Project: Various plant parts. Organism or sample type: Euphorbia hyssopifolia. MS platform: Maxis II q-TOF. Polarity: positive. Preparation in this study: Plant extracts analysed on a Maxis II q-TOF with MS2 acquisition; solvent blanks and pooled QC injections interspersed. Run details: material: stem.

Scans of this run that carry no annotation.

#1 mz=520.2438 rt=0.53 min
(83.050;23)
(85.065;47)
(89.059;23)
(111.043;89)
(129.054;64)
(133.086;32)
(135.116;16)
(171.064;82)
(177.113;39)
(201.164;19)
(213.111;109)
(219.176;26)
(229.108;53)
(231.087;31)
(231.123;1000)
(232.125;134)
(503.309;66)
(504.304;13)

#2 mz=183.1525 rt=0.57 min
(72.082;323)
(73.086;16)
(85.065;26)
(156.139;1000)
(157.142;80)
(183.150;434)

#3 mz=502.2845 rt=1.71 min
(87.981;25)
(88.077;1000)
(89.077;132)
(119.087;876)
(120.089;54)
(133.070;33)
(135.080;161)
(136.085;34)
(147.064;25)
(281.136;125)
(282.139;45)
(295.115;31)
(414.207;23)
(415.212;947)
(416.216;174)
(484.217;24)
(485.221;92)
(487.340;33)

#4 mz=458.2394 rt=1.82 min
(119.086;1000)
(120.088;104)
(127.057;13)
(133.065;16)
(135.080;72)
(172.066;12)
(281.139;24)
(307.137;43)
(415.211;87)
(439.326;27)
(440.211;191)
(440.279;14)
(441.207;911)
(441.273;39)
(441.332;12)
(442.209;242)
(443.214;51)
(458.239;13)

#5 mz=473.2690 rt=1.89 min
(103.052;33)
(119.085;326)
(120.092;28)
(135.081;35)
(281.147;37)
(281.155;24)
(415.203;32)
(437.317;25)
(439.312;26)
(440.213;34)
(441.215;59)
(442.215;34)
(455.391;40)
(457.192;25)
(458.226;48)
(459.187;26)
(471.342;40)
(473.264;1000)

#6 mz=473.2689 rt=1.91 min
(109.100;23)
(118.099;23)
(119.085;218)
(135.084;61)
(192.124;22)
(213.170;25)
(215.179;37)
(413.272;24)
(415.206;152)
(415.244;31)
(422.199;27)
(439.307;39)
(441.199;39)
(455.352;29)
(457.295;27)
(459.212;41)
(471.352;38)
(473.263;1000)

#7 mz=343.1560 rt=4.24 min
(98.988;17)
(105.034;314)
(133.088;31)
(158.042;24)
(163.076;1000)
(163.100;24)
(164.081;145)
(165.081;24)
(223.132;16)
(240.227;43)
(251.082;29)
(251.132;17)
(281.263;17)
(300.156;18)
(306.920;17)
(326.021;18)
(327.198;28)
(327.242;19)

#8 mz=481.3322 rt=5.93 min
(89.060;8)
(144.077;9)
(168.037;7)
(298.151;152)
(299.153;13)
(349.281;7)
(379.886;8)
(415.356;8)
(427.292;7)
(445.298;9)
(463.314;256)
(464.323;131)
(465.325;18)
(465.375;9)
(479.270;19)
(479.310;56)
(479.360;49)
(481.326;1000)

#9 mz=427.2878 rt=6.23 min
(95.088;28)
(97.066;27)
(109.101;941)
(110.103;59)
(123.115;25)
(149.131;79)
(159.115;33)
(191.109;49)
(201.165;31)
(203.179;44)
(219.173;1000)
(220.177;170)
(221.180;32)
(287.208;30)
(329.243;33)
(409.310;40)
(409.342;51)
(425.339;231)

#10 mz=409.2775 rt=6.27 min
(79.054;25)
(95.085;31)
(109.101;1000)
(110.105;79)
(119.088;35)
(133.100;21)
(145.100;30)
(149.134;82)
(151.112;23)
(161.134;32)
(173.096;98)
(174.098;37)
(201.159;24)
(203.178;85)
(219.174;809)
(220.177;170)
(299.234;22)
(391.336;22)

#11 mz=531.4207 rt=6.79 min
(88.078;143)
(95.086;88)
(102.094;138)
(109.105;72)
(123.115;121)
(133.093;112)
(203.183;98)
(203.193;70)
(219.173;169)
(409.360;73)
(423.332;109)
(441.336;821)
(442.336;117)
(451.315;581)
(452.323;285)
(469.334;335)
(470.328;146)
(531.416;1000)

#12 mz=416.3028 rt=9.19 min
(107.084;28)
(153.055;1000)
(154.058;74)
(171.066;350)
(172.067;74)
(227.128;711)
(227.161;28)
(228.133;59)
(269.133;27)
(273.219;30)
(283.189;509)
(284.189;89)
(339.252;272)
(340.258;83)
(383.332;81)
(399.270;85)
(401.340;94)
(414.343;69)

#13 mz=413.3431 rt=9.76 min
(95.085;45)
(109.104;37)
(133.103;62)
(159.117;36)
(182.118;29)
(210.112;187)
(211.116;32)
(228.123;138)
(266.173;136)
(267.179;36)
(282.168;35)
(284.184;68)
(377.319;54)
(395.330;1000)
(395.389;48)
(396.333;328)
(397.335;56)
(413.342;562)

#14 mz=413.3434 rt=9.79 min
(109.100;33)
(121.101;33)
(133.101;45)
(136.111;24)
(182.116;29)
(190.084;27)
(210.112;199)
(228.123;167)
(266.174;175)
(267.178;25)
(282.171;47)
(284.186;63)
(293.224;29)
(377.318;41)
(395.330;1000)
(396.334;310)
(397.337;28)
(413.340;522)

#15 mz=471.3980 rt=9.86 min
(88.078;692)
(95.087;175)
(127.113;156)
(135.119;125)
(147.122;135)
(165.089;889)
(166.092;116)
(395.321;132)
(413.335;224)
(431.197;132)
(435.327;475)
(439.352;301)
(452.324;319)
(453.327;117)
(455.350;645)
(456.358;193)
(457.374;335)
(469.328;1000)

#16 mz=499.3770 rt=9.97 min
(208.132;51)
(234.113;41)
(236.127;236)
(237.131;39)
(252.121;80)
(254.138;590)
(255.142;93)
(308.185;52)
(310.201;1000)
(311.204;177)
(366.262;38)
(395.329;47)
(413.349;61)
(422.325;94)
(423.332;42)
(482.338;43)
(497.361;47)
(499.376;67)

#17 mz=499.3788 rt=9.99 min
(88.077;55)
(236.128;365)
(237.133;81)
(252.121;74)
(254.138;594)
(255.143;99)
(308.190;39)
(310.201;1000)
(311.203;155)
(366.264;47)
(395.331;51)
(413.341;104)
(422.329;121)
(423.332;51)
(441.372;45)
(482.342;31)
(497.351;35)
(499.376;56)

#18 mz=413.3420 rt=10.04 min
(109.102;80)
(136.113;90)
(147.116;57)
(182.118;91)
(203.180;88)
(208.098;57)
(210.113;1000)
(211.117;141)
(228.123;618)
(229.127;92)
(266.173;758)
(267.177;87)
(284.185;187)
(322.242;98)
(395.330;419)
(396.317;360)
(397.314;51)
(413.341;522)

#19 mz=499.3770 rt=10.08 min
(236.127;367)
(237.129;45)
(252.125;26)
(254.138;639)
(255.140;121)
(292.188;33)
(308.187;43)
(310.201;1000)
(311.205;219)
(312.208;32)
(366.262;117)
(367.268;32)
(422.329;185)
(423.328;46)
(441.371;162)
(482.351;112)
(497.323;110)
(499.374;61)

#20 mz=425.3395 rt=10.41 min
(109.100;72)
(145.099;68)
(147.119;75)
(176.108;62)
(194.119;121)
(203.177;101)
(212.128;65)
(217.196;69)
(222.112;1000)
(223.114;170)
(229.199;77)
(240.123;506)
(241.128;56)
(278.175;544)
(279.178;88)
(296.185;135)
(408.307;98)
(409.349;70)

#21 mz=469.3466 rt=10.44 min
(119.086;452)
(135.117;418)
(145.103;841)
(147.022;427)
(147.114;422)
(173.101;879)
(174.100;418)
(177.111;636)
(185.133;443)
(191.112;439)
(203.177;770)
(213.157;506)
(393.280;502)
(427.353;498)
(434.299;586)
(467.273;1000)
(467.332;833)
(469.351;715)

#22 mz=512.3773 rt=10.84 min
(88.078;66)
(97.066;129)
(102.090;72)
(107.088;47)
(135.080;44)
(135.117;49)
(145.101;326)
(146.103;55)
(149.134;43)
(163.113;50)
(173.096;557)
(174.098;51)
(191.106;1000)
(192.110;118)
(243.207;49)
(269.226;145)
(270.227;62)
(287.239;125)

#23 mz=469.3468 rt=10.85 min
(83.077;250)
(155.085;315)
(175.111;267)
(177.115;356)
(191.101;671)
(203.180;1000)
(207.099;253)
(211.054;479)
(219.175;277)
(256.209;329)
(359.991;281)
(401.268;267)
(407.285;267)
(437.335;274)
(451.357;346)
(453.338;445)
(467.333;421)
(467.381;836)

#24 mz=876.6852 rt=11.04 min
(434.272;16)
(435.283;30)
(449.263;66)
(449.338;306)
(450.264;17)
(450.343;90)
(451.346;15)
(467.345;47)
(678.601;175)
(679.602;72)
(680.602;16)
(696.611;1000)
(697.617;429)
(697.716;12)
(698.624;77)
(858.666;233)
(859.668;110)
(860.674;34)

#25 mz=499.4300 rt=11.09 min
(88.075;1000)
(109.100;189)
(133.066;393)
(149.135;170)
(163.152;194)
(173.096;178)
(189.091;609)
(201.160;183)
(219.173;204)
(423.318;170)
(423.357;206)
(423.388;185)
(441.379;516)
(480.308;210)
(480.349;183)
(481.371;191)
(497.322;996)
(497.366;934)

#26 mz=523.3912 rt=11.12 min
(79.054;14)
(83.021;129)
(159.101;12)
(177.057;14)
(189.090;18)
(463.354;1000)
(463.407;54)
(463.454;25)
(464.154;12)
(464.357;398)
(465.359;80)
(481.365;362)
(482.365;70)
(483.361;22)
(504.384;42)
(505.390;12)
(521.354;25)
(523.388;80)

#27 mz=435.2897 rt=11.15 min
(81.069;8)
(119.080;10)
(175.109;9)
(177.134;12)
(195.125;13)
(213.086;19)
(215.109;27)
(231.099;113)
(232.101;18)
(233.152;11)
(241.152;8)
(242.167;7)
(243.172;30)
(391.297;14)
(403.329;11)
(417.270;8)
(433.268;217)
(435.287;1000)

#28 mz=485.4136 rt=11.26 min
(81.069;178)
(123.115;370)
(147.118;289)
(169.104;237)
(175.112;228)
(177.056;750)
(181.108;233)
(191.178;181)
(203.179;603)
(229.194;203)
(318.783;172)
(409.384;456)
(427.343;190)
(427.391;214)
(441.380;217)
(471.426;224)
(483.378;1000)
(485.418;492)

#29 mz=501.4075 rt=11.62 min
(88.077;80)
(97.064;48)
(109.105;43)
(137.135;33)
(165.124;28)
(173.098;29)
(191.108;114)
(191.138;41)
(192.110;28)
(273.223;38)
(405.349;53)
(423.363;546)
(424.367;145)
(425.379;58)
(441.372;1000)
(442.374;265)
(443.380;82)
(499.301;343)

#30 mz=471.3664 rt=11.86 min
(79.056;83)
(107.089;60)
(121.100;57)
(133.066;102)
(135.115;74)
(145.064;213)
(145.103;162)
(149.134;61)
(173.096;1000)
(174.098;85)
(175.111;147)
(189.092;78)
(191.107;91)
(203.180;75)
(423.360;56)
(439.353;93)
(441.378;91)
(457.283;175)

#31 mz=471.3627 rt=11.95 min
(79.056;76)
(107.048;39)
(131.050;103)
(133.066;70)
(144.054;36)
(145.063;161)
(145.100;124)
(146.103;24)
(147.117;22)
(158.072;35)
(173.096;1000)
(174.099;132)
(175.113;155)
(219.172;21)
(439.357;21)
(441.368;25)
(453.366;20)
(469.388;25)

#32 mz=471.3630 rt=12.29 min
(79.056;49)
(107.053;44)
(131.048;75)
(145.065;204)
(145.101;155)
(149.136;60)
(163.148;49)
(173.096;1000)
(174.100;213)
(175.113;89)
(219.177;46)
(244.261;78)
(291.273;64)
(396.344;52)
(452.412;61)
(453.406;50)
(469.384;120)
(471.361;579)

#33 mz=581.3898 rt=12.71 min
(91.053;87)
(119.085;221)
(145.025;49)
(145.063;43)
(147.080;868)
(171.082;51)
(177.055;1000)
(178.059;69)
(227.067;73)
(267.141;49)
(295.134;259)
(296.141;69)
(313.140;76)
(323.123;54)
(437.301;127)
(463.320;39)
(553.384;126)
(579.378;50)

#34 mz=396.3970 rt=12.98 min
(83.087;51)
(95.091;39)
(105.072;51)
(107.085;42)
(109.102;40)
(149.141;58)
(177.127;89)
(198.184;48)
(203.175;92)
(205.195;43)
(263.201;38)
(303.305;74)
(321.319;149)
(337.271;399)
(338.278;64)
(338.341;1000)
(339.346;121)
(379.315;45)

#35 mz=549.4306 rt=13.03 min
(95.090;424)
(121.067;317)
(131.049;607)
(132.055;281)
(133.106;354)
(149.099;332)
(151.111;396)
(161.098;517)
(173.112;332)
(175.113;587)
(177.056;1000)
(177.112;410)
(189.091;820)
(201.160;284)
(219.177;416)
(252.138;402)
(276.126;295)
(381.289;284)

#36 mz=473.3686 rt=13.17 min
(102.092;18)
(125.060;27)
(135.044;18)
(145.064;25)
(145.101;20)
(153.055;246)
(154.058;20)
(155.069;31)
(171.065;1000)
(172.068;109)
(173.096;135)
(174.099;21)
(189.075;47)
(283.189;156)
(284.193;29)
(285.203;17)
(395.312;67)
(396.319;23)

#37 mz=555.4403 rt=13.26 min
(190.122;33)
(208.133;33)
(218.115;16)
(234.112;40)
(236.129;193)
(237.129;24)
(252.124;32)
(254.139;1000)
(255.141;149)
(256.143;14)
(272.148;18)
(364.245;18)
(366.263;83)
(367.268;14)
(478.389;23)
(555.434;11)

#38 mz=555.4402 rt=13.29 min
(173.095;15)
(190.123;30)
(208.133;23)
(218.118;22)
(234.113;33)
(236.128;172)
(237.132;26)
(252.121;40)
(254.139;1000)
(255.142;159)
(256.142;19)
(272.148;16)
(364.251;18)
(365.248;12)
(366.264;69)
(367.264;19)
(413.270;10)
(478.387;18)

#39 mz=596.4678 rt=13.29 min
(86.073;55)
(88.075;133)
(102.089;49)
(136.824;52)
(145.027;69)
(145.099;108)
(151.113;80)
(161.137;48)
(177.054;1000)
(178.056;213)
(185.068;63)
(189.095;73)
(201.171;51)
(209.106;68)
(254.145;194)
(271.098;49)
(413.271;159)
(594.363;49)

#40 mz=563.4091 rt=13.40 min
(83.089;40)
(97.101;47)
(131.047;98)
(133.062;40)
(134.070;41)
(145.065;50)
(149.059;47)
(161.097;60)
(173.100;48)
(177.054;92)
(177.123;73)
(189.093;153)
(255.138;72)
(389.302;43)
(487.391;45)
(501.386;43)
(560.388;118)
(561.394;1000)

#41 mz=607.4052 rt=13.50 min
(79.056;151)
(107.049;76)
(131.049;140)
(145.065;242)
(145.102;195)
(158.073;75)
(173.096;1000)
(174.100;186)
(177.054;661)
(197.096;241)
(293.155;127)
(321.146;532)
(322.151;105)
(339.160;73)
(349.141;220)
(483.349;88)
(579.404;233)
(607.399;197)

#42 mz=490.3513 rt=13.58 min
(107.049;16)
(133.066;116)
(134.069;14)
(143.083;23)
(160.054;13)
(161.059;48)
(161.096;98)
(162.100;15)
(171.080;18)
(189.091;822)
(190.093;118)
(361.188;27)
(417.254;140)
(418.257;49)
(473.317;1000)
(474.320;340)
(475.321;60)
(475.397;20)

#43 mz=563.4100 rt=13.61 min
(107.052;60)
(109.107;68)
(131.048;61)
(139.121;47)
(145.029;62)
(149.132;70)
(173.101;103)
(175.083;53)
(177.054;1000)
(189.099;59)
(189.166;68)
(233.041;59)
(273.249;61)
(503.343;256)
(504.362;118)
(505.288;66)
(505.351;63)
(506.338;55)

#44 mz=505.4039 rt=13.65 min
(149.132;108)
(161.135;99)
(163.150;90)
(177.055;192)
(177.121;90)
(191.177;79)
(215.103;430)
(217.195;154)
(311.227;94)
(367.335;198)
(407.367;195)
(408.365;125)
(425.374;375)
(426.380;331)
(465.370;312)
(489.415;192)
(491.429;421)
(503.349;1000)

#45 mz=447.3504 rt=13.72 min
(83.087;93)
(107.050;344)
(108.053;21)
(109.105;22)
(133.103;54)
(135.079;18)
(147.113;32)
(149.134;57)
(151.099;18)
(159.114;35)
(174.077;21)
(175.111;119)
(177.127;1000)
(178.129;102)
(193.124;34)
(195.140;20)
(411.363;51)
(433.370;29)

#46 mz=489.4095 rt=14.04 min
(133.070;409)
(149.135;387)
(167.070;213)
(173.094;664)
(177.053;377)
(177.125;275)
(178.062;343)
(185.078;208)
(189.088;307)
(195.071;378)
(213.076;692)
(214.075;331)
(218.196;236)
(227.090;306)
(228.090;392)
(445.306;868)
(475.400;1000)
(489.405;713)

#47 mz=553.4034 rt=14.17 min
(74.095;272)
(95.084;377)
(96.050;184)
(121.102;356)
(123.043;248)
(133.102;218)
(149.129;209)
(151.038;228)
(151.116;287)
(163.034;253)
(187.076;195)
(189.092;455)
(191.107;198)
(205.084;280)
(223.098;487)
(259.199;230)
(273.261;225)
(553.403;1000)

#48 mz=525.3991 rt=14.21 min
(79.056;31)
(107.049;39)
(131.050;133)
(133.065;78)
(144.057;54)
(145.065;353)
(145.101;193)
(146.071;30)
(147.082;30)
(147.117;39)
(161.060;36)
(173.096;1000)
(174.099;155)
(175.111;92)
(179.071;73)
(191.105;49)
(465.379;46)
(525.394;115)

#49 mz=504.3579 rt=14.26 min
(213.088;62)
(231.099;1000)
(232.102;161)
(233.107;15)
(295.235;15)
(459.360;11)
(489.411;22)
(504.353;430)

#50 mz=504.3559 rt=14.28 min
(213.087;85)
(214.095;12)
(231.099;1000)
(232.102;158)
(233.107;17)
(489.414;32)
(504.352;391)

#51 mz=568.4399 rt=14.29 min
(83.022;88)
(88.076;1000)
(89.081;70)
(177.125;49)
(177.167;29)
(227.207;37)
(481.319;32)
(493.330;54)
(494.322;40)
(503.343;51)
(508.547;132)
(511.341;33)
(523.340;281)
(523.405;29)
(524.342;125)
(551.374;105)
(552.369;98)
(553.382;38)

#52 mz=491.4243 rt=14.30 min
(123.113;81)
(133.067;78)
(175.110;281)
(177.124;94)
(193.121;159)
(219.173;68)
(273.259;73)
(423.362;102)
(424.362;75)
(433.368;82)
(441.376;601)
(442.369;79)
(446.309;97)
(473.397;106)
(475.399;1000)
(475.483;133)
(476.401;348)
(491.428;157)

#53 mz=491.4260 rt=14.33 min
(107.051;99)
(109.066;110)
(109.099;210)
(111.117;108)
(119.089;87)
(133.068;97)
(149.131;142)
(175.113;250)
(177.125;146)
(223.111;92)
(423.363;105)
(441.378;192)
(445.314;176)
(475.397;1000)
(475.486;88)
(476.404;301)
(477.401;109)
(489.417;241)

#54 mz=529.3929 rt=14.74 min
(105.069;13)
(107.050;18)
(121.030;20)
(131.048;15)
(133.065;177)
(134.066;19)
(143.087;20)
(160.051;47)
(161.059;111)
(161.096;195)
(162.063;13)
(162.099;21)
(171.079;19)
(177.127;15)
(189.092;1000)
(190.095;154)
(207.101;11)
(529.389;53)

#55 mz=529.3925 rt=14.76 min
(107.048;20)
(121.028;17)
(131.049;23)
(133.064;156)
(134.068;19)
(135.077;14)
(143.085;22)
(160.051;46)
(161.059;67)
(161.096;161)
(162.101;20)
(171.078;28)
(189.091;1000)
(190.095;145)
(191.100;19)
(207.102;13)
(409.375;16)
(529.390;59)

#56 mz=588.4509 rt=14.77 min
(149.061;35)
(167.068;36)
(193.050;184)
(195.066;84)
(211.059;453)
(212.066;62)
(213.076;1000)
(214.079;103)
(267.122;114)
(269.137;282)
(270.143;38)
(285.134;53)
(287.148;261)
(288.152;43)
(397.254;52)
(399.274;202)
(400.275;75)
(439.270;37)

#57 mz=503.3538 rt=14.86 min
(131.048;26)
(145.064;73)
(145.101;24)
(167.033;21)
(173.096;139)
(174.099;44)
(189.089;17)
(215.105;51)
(229.082;41)
(231.098;62)
(242.107;14)
(311.234;338)
(312.237;70)
(459.358;20)
(463.352;14)
(489.412;17)
(501.336;99)
(503.349;1000)

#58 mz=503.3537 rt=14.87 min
(145.064;54)
(145.101;32)
(167.034;19)
(173.095;299)
(174.098;67)
(189.092;15)
(215.105;23)
(217.120;17)
(229.084;17)
(231.099;65)
(311.233;314)
(312.236;67)
(425.373;16)
(459.363;23)
(463.354;31)
(489.417;18)
(501.335;50)
(503.349;1000)

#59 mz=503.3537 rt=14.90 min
(79.054;33)
(131.052;45)
(145.065;229)
(145.102;109)
(173.096;772)
(174.098;134)
(229.083;51)
(242.111;46)
(311.234;330)
(312.236;57)
(423.359;36)
(424.368;34)
(441.296;38)
(459.363;37)
(463.351;65)
(489.418;50)
(501.328;44)
(503.348;1000)

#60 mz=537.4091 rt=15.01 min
(83.022;91)
(88.076;43)
(93.069;50)
(121.102;40)
(133.065;46)
(149.096;95)
(173.094;100)
(189.095;53)
(191.107;56)
(207.103;46)
(295.301;96)
(300.306;64)
(459.382;188)
(460.386;123)
(477.371;1000)
(478.376;336)
(479.376;87)
(495.378;67)
